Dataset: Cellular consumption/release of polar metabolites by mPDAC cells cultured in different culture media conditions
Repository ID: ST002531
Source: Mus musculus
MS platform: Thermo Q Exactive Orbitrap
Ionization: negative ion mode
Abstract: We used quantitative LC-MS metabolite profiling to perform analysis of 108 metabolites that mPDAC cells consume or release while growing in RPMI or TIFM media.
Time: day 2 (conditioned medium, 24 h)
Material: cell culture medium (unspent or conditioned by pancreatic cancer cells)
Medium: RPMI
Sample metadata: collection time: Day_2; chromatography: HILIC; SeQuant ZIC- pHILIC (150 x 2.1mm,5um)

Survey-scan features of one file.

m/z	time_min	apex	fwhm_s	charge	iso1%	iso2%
175.956	8.66	2.5e4	28	-	-	-
447.176	8.66	2.3e4	18	-	-	-
257.926	8.66	2.1e4	19	-	-	-
315.096	8.66	2.0e4	7	-	-	-
239.005	8.66	1.9e4	12	-	-	-
313.010	8.68	5.3e4	12	-	-	-
312.901	8.68	5.0e4	28	-	-	-
162.961	8.68	4.7e4	34	-	-	-
386.975	8.68	4.3e4	11	-	-	-
421.001	8.68	4.0e4	13	-	-	-
84.012	8.68	3.4e4	13	-	-	-
172.966	8.68	2.6e4	27	-	-	-
326.094	8.68	2.3e4	11	-	-	-
139.977	8.68	2.2e4	36	-	-	-
87.046	8.68	2.0e4	40	-	-	-
297.920	8.68	2.0e4	24	-	-	-
308.997	8.70	1.5e5	14	1	11	-
164.040	8.70	1.5e5	13	-	-	-
94.984	8.70	7.6e4	18	-	-	-
542.034	8.70	6.0e4	13	-	-	-
171.052	8.70	2.5e4	11	-	-	-
391.911	8.70	1.9e4	23	-	-	-
260.943	8.70	1.9e4	11	-	-	-
200.058	8.72	7.3e4	15	-	-	-
166.959	8.72	7.2e4	36	-	-	-
338.007	8.72	7.1e4	12	1	38	-
172.952	8.72	4.5e4	23	-	-	-
287.054	8.72	3.9e4	12	-	-	-
296.084	8.72	3.8e4	13	-	-	-
294.906	8.72	3.2e4	22	-	-	-
157.125	8.74	2.9e4	30	-	-	-
130.015	8.74	2.2e4	17	-	-	-
78.919	8.76	1.5e5	5	-	-	-
188.941	8.76	1.0e5	37	-	-	-
292.893	8.76	9.3e4	28	-	-	-
115.034	8.76	6.0e4	12	-	-	-
173.083	8.76	5.4e4	12	-	-	-
236.955	8.76	4.9e4	29	-	-	-
106.070	8.76	3.8e4	12	-	-	-
345.020	8.76	3.6e4	12	-	-	-
237.952	8.76	3.6e4	33	-	-	-
398.876	8.76	2.9e4	28	-	-	-
234.923	8.78	8.8e4	33	-	-	-
228.934	8.78	7.7e4	30	-	-	-
311.904	8.78	7.2e4	28	-	-	-
212.052	8.78	6.6e4	17	-	-	-
187.093	8.78	4.1e4	10	-	-	-
420.858	8.78	2.9e4	19	-	-	-
120.013	8.78	2.5e4	12	-	-	-
371.871	8.78	2.0e4	25	-	-	-
167.022	8.80	2.2e5	11	-	-	-
233.926	8.80	1.3e5	30	-	-	-
313.933	8.80	1.2e5	27	-	-	-
216.020	8.80	5.5e4	11	-	-	-
233.108	8.80	5.2e4	10	-	-	-
169.851	8.80	4.6e4	8	-	-	-
358.883	8.80	3.5e4	30	-	-	-
156.945	8.80	3.2e4	34	-	-	-
164.985	8.80	3.1e4	37	-	-	-
220.938	8.80	2.7e4	19	-	-	-
167.853	8.80	2.6e4	7	-	-	-
340.989	8.80	2.5e4	6	-	-	-
865.180	8.80	2.4e4	23	-	-	-
314.933	8.80	2.2e4	15	-	-	-
166.015	8.80	2.1e4	10	-	-	-
260.982	8.82	1.3e5	11	-	-	-
258.984	8.82	1.2e5	13	-	-	-
122.968	8.82	6.8e4	36	-	-	-
194.941	8.82	5.3e4	41	-	-	-
320.898	8.82	3.4e4	29	-	-	-
133.015	8.82	3.3e4	21	-	-	-
115.922	8.82	2.1e4	33	-	-	-
436.861	8.82	2.0e4	30	-	-	-
238.004	8.84	2.2e5	12	-	-	-
236.006	8.84	2.1e5	12	-	-	-
298.916	8.84	6.2e4	35	-	-	-
206.952	8.84	3.0e4	36	-	-	-
127.898	8.84	2.1e4	6	-	-	-
94.984	8.86	8.1e4	16	-	-	-
410.840	8.88	7.4e4	13	1	25	-
277.966	8.88	5.5e4	35	-	-	-
214.785	8.88	5.4e4	7	-	-	-
216.782	8.88	4.0e4	7	-	-	-
212.787	8.88	2.3e4	5	-	-	-
125.901	8.88	2.3e4	27	-	-	-
218.780	8.88	2.2e4	6	-	-	-
331.863	8.90	9.2e4	12	-	-	-
312.853	8.90	7.8e4	10	-	-	-
223.070	8.90	3.3e4	10	-	-	-
176.819	8.90	2.9e4	11	-	-	-
215.783	8.90	2.7e4	5	-	-	-
260.732	8.90	2.0e4	8	-	-	-
211.788	8.90	1.9e4	6	-	-	-
256.881	8.92	2.3e5	13	-	-	-
314.851	8.92	6.8e4	11	-	-	-
408.842	8.92	6.3e4	11	-	-	-
174.830	8.92	5.0e4	10	-	-	-
178.817	8.92	4.8e4	11	-	-	-
171.031	8.92	2.2e4	6	-	-	-
91.023	8.92	1.9e4	24	-	-	-
172.832	8.94	7.5e4	12	-	-	-
255.824	8.94	7.2e4	5	-	-	-
257.821	8.94	7.1e4	5	-	-	-
171.833	8.94	6.2e4	24	-	-	-
187.063	8.94	5.4e4	17	-	-	-
180.928	8.94	4.0e4	5	-	-	-
104.004	8.94	3.6e4	10	-	-	-
91.041	8.94	3.2e4	11	-	-	-
176.906	8.96	1.5e5	12	-	-	-
174.908	8.96	1.2e5	14	-	-	-
168.838	8.96	9.5e4	12	-	-	-
251.065	8.96	9.2e4	14	-	-	-
94.773	8.96	2.4e4	7	-	-	-
81.197	8.96	1.9e4	8	-	-	-
170.835	8.98	1.7e5	12	-	-	-
162.844	8.98	1.2e5	11	-	-	-
212.937	8.98	1.1e5	17	-	-	-
338.031	8.98	9.3e4	12	-	-	-
201.078	8.98	6.9e4	5	-	-	-
161.843	8.98	6.5e4	12	-	-	-
346.881	8.98	6.3e4	11	-	-	-
159.846	8.98	6.1e4	10	-	-	-
138.876	8.98	5.8e4	11	-	-	-
442.870	8.98	5.7e4	13	-	-	-
261.000	8.98	3.6e4	8	-	-	-
75.009	8.98	3.4e4	25	-	-	-
270.900	9.00	2.0e5	10	-	-	-
137.893	9.00	7.5e4	23	-	-	-
685.195	9.00	6.4e4	12	-	-	-
201.115	9.00	4.5e4	7	-	-	-
173.047	9.00	4.0e4	5	-	-	-
113.000	9.00	3.8e4	10	-	-	-
210.944	9.00	3.7e4	10	-	-	-
177.846	9.00	3.3e4	6	-	-	-
135.896	9.02	1.5e5	23	-	-	-
198.081	9.02	1.4e5	20	-	-	-
273.103	9.02	1.3e5	11	-	-	-
164.841	9.02	1.1e5	8	-	-	-
269.903	9.02	9.2e4	7	-	-	-
242.105	9.02	7.0e4	10	-	-	-
203.058	9.02	6.4e4	11	-	-	-
329.155	9.02	5.8e4	7	-	-	-
348.878	9.02	5.5e4	7	-	-	-
133.955	9.02	4.7e4	7	-	-	-
191.053	9.02	3.5e4	10	-	-	-
96.961	9.04	2.2e5	7	-	-	-
219.047	9.04	7.9e4	7	-	-	-
259.057	9.04	5.9e4	10	-	-	-
285.048	9.04	5.8e4	6	-	-	-
234.058	9.04	5.6e4	10	-	-	-
275.100	9.04	4.2e4	8	-	-	-
227.080	9.04	4.0e4	8	-	-	-
242.963	9.04	3.3e4	18	-	-	-
336.901	9.06	2.3e5	12	-	-	-
217.050	9.06	1.8e5	13	-	-	-
268.803	9.06	1.7e5	12	-	-	-
150.891	9.06	1.2e5	30	-	-	-
208.950	9.06	9.4e4	8	-	-	-
392.886	9.06	8.7e4	8	-	-	-
131.958	9.06	8.2e4	18	-	-	-
86.409	9.06	3.8e4	12	-	-	-
74.211	9.06	3.4e4	13	-	-	-
134.866	9.08	2.2e5	29	-	-	-
254.940	9.08	1.9e5	8	-	-	-
390.889	9.08	1.8e5	11	-	-	-
252.069	9.08	1.4e5	10	-	-	-
290.908	9.08	1.3e5	17	-	-	-
234.933	9.08	1.1e5	10	-	-	-
266.806	9.08	1.0e5	13	-	-	-
74.962	9.08	9.2e4	17	-	-	-
380.908	9.08	5.9e4	6	-	-	-
90.447	9.08	4.5e4	20	-	-	-
188.462	9.08	3.7e4	7	-	-	-
171.068	9.08	3.7e4	16	-	-	-
227.528	9.08	3.5e4	7	-	-	-
137.972	9.08	3.5e4	8	-	-	-
276.934	9.10	2.1e5	11	-	-	-
150.888	9.10	2.0e5	16	-	-	-
152.885	9.10	1.9e5	16	-	-	-
132.887	9.10	1.8e5	8	-	-	-
121.034	9.10	1.2e5	13	-	-	-
98.956	9.10	1.1e5	14	-	-	-
316.083	9.10	1.1e5	8	-	-	-
434.896	9.10	1.0e5	10	-	-	-
197.959	9.10	8.3e4	8	-	-	-
159.589	9.10	8.2e4	13	-	-	-
335.039	9.10	8.0e4	10	-	-	-
257.927	9.10	7.8e4	8	-	-	-
440.876	9.10	7.7e4	5	-	-	-
662.392	9.10	7.5e4	8	-	-	-
350.363	9.10	7.0e4	20	-	-	-
212.841	9.10	7.0e4	11	-	-	-
316.904	9.10	5.8e4	8	-	-	-
469.736	9.10	5.7e4	18	-	-	-
155.912	9.10	5.7e4	7	-	-	-
208.908	9.10	5.5e4	8	-	-	-
236.930	9.10	5.5e4	8	-	-	-
256.743	9.10	5.1e4	24	-	-	-
753.674	9.10	5.1e4	5	-	-	-
211.939	9.10	5.0e4	13	-	-	-
248.056	9.10	4.2e4	7	-	-	-
340.995	9.10	3.9e4	5	-	-	-
152.012	9.10	3.8e4	11	-	-	-
96.964	9.12	2.2e5	17	-	-	-
96.983	9.12	1.9e5	12	-	-	-
98.958	9.12	1.8e5	8	-	-	-
98.963	9.12	1.6e5	11	-	-	-
136.864	9.12	1.4e5	11	-	-	-
246.059	9.12	1.2e5	14	-	-	-
334.915	9.12	1.0e5	8	-	-	-
154.882	9.12	9.6e4	14	-	-	-
275.937	9.12	9.2e4	5	-	-	-
638.097	9.12	9.2e4	12	-	-	-
98.954	9.12	9.1e4	20	-	-	-
98.960	9.12	8.1e4	21	-	-	-
253.943	9.12	7.8e4	5	-	-	-
121.984	9.12	7.1e4	15	-	-	-
118.953	9.12	6.6e4	23	-	-	-
144.137	9.12	4.9e4	20	-	-	-
340.899	9.12	4.6e4	12	-	-	-
85.250	9.12	4.3e4	19	-	-	-
146.693	9.12	4.3e4	30	-	-	-
85.181	9.12	4.0e4	7	-	-	-
218.942	9.12	4.0e4	6	-	-	-
141.647	9.12	3.3e4	11	-	-	-
74.188	9.12	3.2e4	18	-	-	-
119.987	9.14	1.7e5	15	-	-	-
162.840	9.14	1.3e5	15	-	-	-
210.844	9.14	1.3e5	17	-	-	-
74.941	9.14	1.1e5	11	-	-	-
208.847	9.14	1.0e5	18	-	-	-
251.947	9.14	9.1e4	7	-	-	-
85.187	9.14	5.0e4	14	-	-	-
165.602	9.14	4.6e4	16	-	-	-
389.892	9.14	4.5e4	12	-	-	-
74.202	9.14	4.2e4	17	-	-	-
74.198	9.14	3.9e4	19	-	-	-
159.527	9.16	1.6e5	17	-	-	-
88.005	9.16	1.1e5	15	-	-	-
270.800	9.16	9.7e4	17	-	-	-
159.471	9.16	7.1e4	20	-	-	-
159.587	9.16	6.6e4	19	-	-	-
232.614	9.16	6.5e4	14	-	-	-
92.471	9.16	6.4e4	19	-	-	-
145.052	9.16	6.2e4	15	-	-	-
95.033	9.16	6.0e4	13	-	-	-
329.088	9.16	4.7e4	10	-	-	-
506.354	9.16	4.5e4	17	-	-	-
86.022	9.16	4.5e4	11	-	-	-
74.195	9.16	4.3e4	11	-	-	-
360.117	9.16	4.0e4	15	-	-	-
74.531	9.16	3.5e4	13	-	-	-
82.636	9.16	3.3e4	43	-	-	-
160.843	9.18	1.1e5	13	-	-	-
360.013	9.18	9.9e4	13	-	-	-
662.403	9.18	8.6e4	19	-	-	-
250.851	9.18	6.8e4	20	-	-	-
384.525	9.18	6.1e4	13	-	-	-
216.296	9.18	6.0e4	40	-	-	-
184.704	9.18	5.8e4	23	-	-	-
176.458	9.18	5.3e4	14	-	-	-
245.159	9.18	5.3e4	23	-	-	-
119.313	9.18	4.8e4	40	-	-	-
152.924	9.18	4.8e4	10	-	-	-
237.871	9.18	4.7e4	13	-	-	-
301.904	9.18	4.5e4	27	-	-	-
211.734	9.18	4.5e4	20	-	-	-
88.799	9.18	4.4e4	10	-	-	-
93.007	9.18	3.6e4	25	-	-	-
196.188	9.18	3.5e4	13	-	-	-
85.174	9.18	3.4e4	14	-	-	-
523.382	9.20	8.8e4	20	-	-	-
423.938	9.20	7.7e4	11	-	-	-
168.751	9.20	6.3e4	23	-	-	-
188.447	9.20	5.9e4	6	-	-	-
152.873	9.20	5.4e4	17	-	-	-
125.903	9.20	5.4e4	23	-	-	-
149.316	9.20	5.4e4	18	-	-	-
224.265	9.20	5.3e4	7	-	-	-
205.875	9.20	5.0e4	18	-	-	-
214.886	9.20	4.6e4	19	-	-	-
152.888	9.20	4.4e4	20	-	-	-
97.521	9.20	4.4e4	21	-	-	-
264.922	9.20	4.4e4	32	-	-	-
88.789	9.20	3.8e4	18	-	-	-
70.628	9.20	3.3e4	13	-	-	-
77.757	9.20	3.1e4	17	-	-	-
96.957	9.22	2.3e5	13	-	-	-
159.530	9.22	1.4e5	14	-	-	-
335.015	9.22	9.6e4	8	-	-	-
168.838	9.22	8.3e4	9	-	-	-
325.029	9.22	8.1e4	7	-	-	-
463.831	9.22	6.4e4	8	-	-	-
271.320	9.22	6.2e4	24	-	-	-
115.004	9.22	6.1e4	18	-	-	-
96.950	9.22	6.1e4	18	-	-	-
84.011	9.22	5.8e4	7	-	-	-
99.418	9.22	5.5e4	13	-	-	-
173.091	9.22	5.4e4	14	-	-	-
158.588	9.22	5.2e4	30	-	-	-
162.539	9.22	5.1e4	26	-	-	-
94.774	9.22	5.0e4	7	-	-	-
320.557	9.22	4.9e4	20	-	-	-
541.274	9.22	4.8e4	14	-	-	-
155.718	9.22	4.5e4	31	-	-	-
74.207	9.22	4.2e4	14	-	-	-
72.391	9.22	3.7e4	15	-	-	-
167.004	9.22	3.6e4	20	-	-	-
96.959	9.24	1.7e5	18	-	-	-
258.984	9.24	1.3e5	26	-	-	-
167.838	9.24	1.2e5	8	-	-	-
252.102	9.24	1.2e5	8	-	-	-
396.987	9.24	1.2e5	9	-	-	-
220.015	9.24	1.1e5	8	-	-	-
201.804	9.24	1.0e5	12	-	-	-
553.796	9.24	8.8e4	8	-	-	-
865.179	9.24	8.4e4	15	-	-	-
132.901	9.24	6.7e4	26	-	-	-
294.402	9.24	6.7e4	24	-	-	-
159.469	9.24	6.0e4	19	-	-	-
192.245	9.24	5.6e4	24	-	-	-
129.057	9.24	5.6e4	45	-	-	-
115.603	9.24	5.5e4	23	-	-	-
128.692	9.24	5.2e4	25	-	-	-
197.526	9.24	5.1e4	30	-	-	-
74.844	9.24	4.9e4	15	-	-	-
150.205	9.24	4.7e4	11	-	-	-
395.751	9.24	4.6e4	11	-	-	-
287.174	9.24	4.4e4	12	-	-	-
166.995	9.24	4.3e4	13	-	-	-
136.086	9.24	4.2e4	25	-	-	-
272.993	9.24	3.7e4	8	-	-	-
74.210	9.24	2.6e4	7	-	-	-
282.036	9.26	2.1e5	38	-	-	-
169.835	9.26	1.6e5	7	-	-	-
170.835	9.26	1.2e5	13	-	-	-
166.027	9.26	1.0e5	18	-	-	-
222.048	9.26	9.6e4	26	-	-	-
898.728	9.26	5.6e4	7	-	-	-
159.067	9.26	4.9e4	24	-	-	-
188.417	9.26	4.7e4	40	-	-	-
89.206	9.26	4.0e4	27	-	-	-
72.690	9.26	3.9e4	15	-	-	-
411.499	9.26	3.9e4	12	-	-	-
81.197	9.26	3.6e4	17	-	-	-
86.410	9.26	3.4e4	8	-	-	-
217.019	9.28	1.5e5	7	-	-	-
205.073	9.28	1.1e5	12	-	-	-
172.832	9.28	8.2e4	19	-	-	-
823.959	9.28	6.4e4	5	-	-	-
376.968	9.28	5.9e4	8	-	-	-
130.088	9.28	5.6e4	14	-	-	-
94.781	9.28	4.6e4	9	-	-	-
107.594	9.28	3.8e4	21	-	-	-
104.413	9.28	3.8e4	39	-	-	-
84.870	9.28	3.7e4	12	-	-	-
121.235	9.28	3.0e4	7	-	-	-
260.982	9.30	1.4e5	17	-	-	-
312.355	9.30	4.2e4	17	-	-	-
166.982	9.30	4.2e4	21	-	-	-
215.057	9.32	8.6e4	22	-	-	-
401.119	9.32	3.8e4	19	-	-	-
123.869	9.32	2.7e4	27	-	-	-
94.978	9.33	1.0e5	11	-	-	-
159.523	9.33	8.8e4	7	-	-	-
397.096	9.33	8.2e4	19	-	-	-
176.995	9.33	5.0e4	22	-	-	-
115.004	9.33	4.9e4	6	-	-	-
213.066	9.33	3.8e4	26	-	-	-
402.089	9.33	3.5e4	8	-	-	-
214.952	9.33	3.4e4	5	-	-	-
78.766	9.33	2.4e4	8	-	-	-
295.009	9.35	1.6e5	32	-	-	-
217.023	9.35	1.4e5	6	-	-	-
257.821	9.35	1.1e5	13	-	-	-
214.996	9.35	8.3e4	12	-	-	-
116.973	9.35	6.0e4	20	-	-	-
237.016	9.35	5.9e4	11	-	-	-
335.040	9.35	4.8e4	8	-	-	-
316.118	9.35	4.5e4	15	-	-	-
255.824	9.37	1.1e5	11	-	-	-
111.021	9.37	4.6e4	24	-	-	-
220.039	9.37	3.5e4	20	-	-	-
214.019	9.37	3.4e4	8	-	-	-
75.796	9.37	2.1e4	8	-	-	-
217.021	9.39	1.6e5	14	-	-	-
212.023	9.39	1.1e5	9	-	-	-
182.086	9.39	9.9e4	15	-	-	-
190.040	9.39	7.3e4	9	-	-	-
424.026	9.39	7.0e4	6	-	-	-
83.014	9.39	3.2e4	11	-	-	-
173.091	9.39	3.0e4	29	-	-	-
73.909	9.39	1.9e4	11	-	-	-
85.013	9.41	1.0e5	21	-	-	-
284.064	9.41	7.8e4	39	-	-	-
115.004	9.41	5.0e4	8	-	-	-
256.238	9.41	3.8e4	11	-	-	-
90.972	9.41	3.8e4	21	-	-	-
662.411	9.41	3.7e4	14	-	-	-
112.986	9.41	3.5e4	14	-	-	-
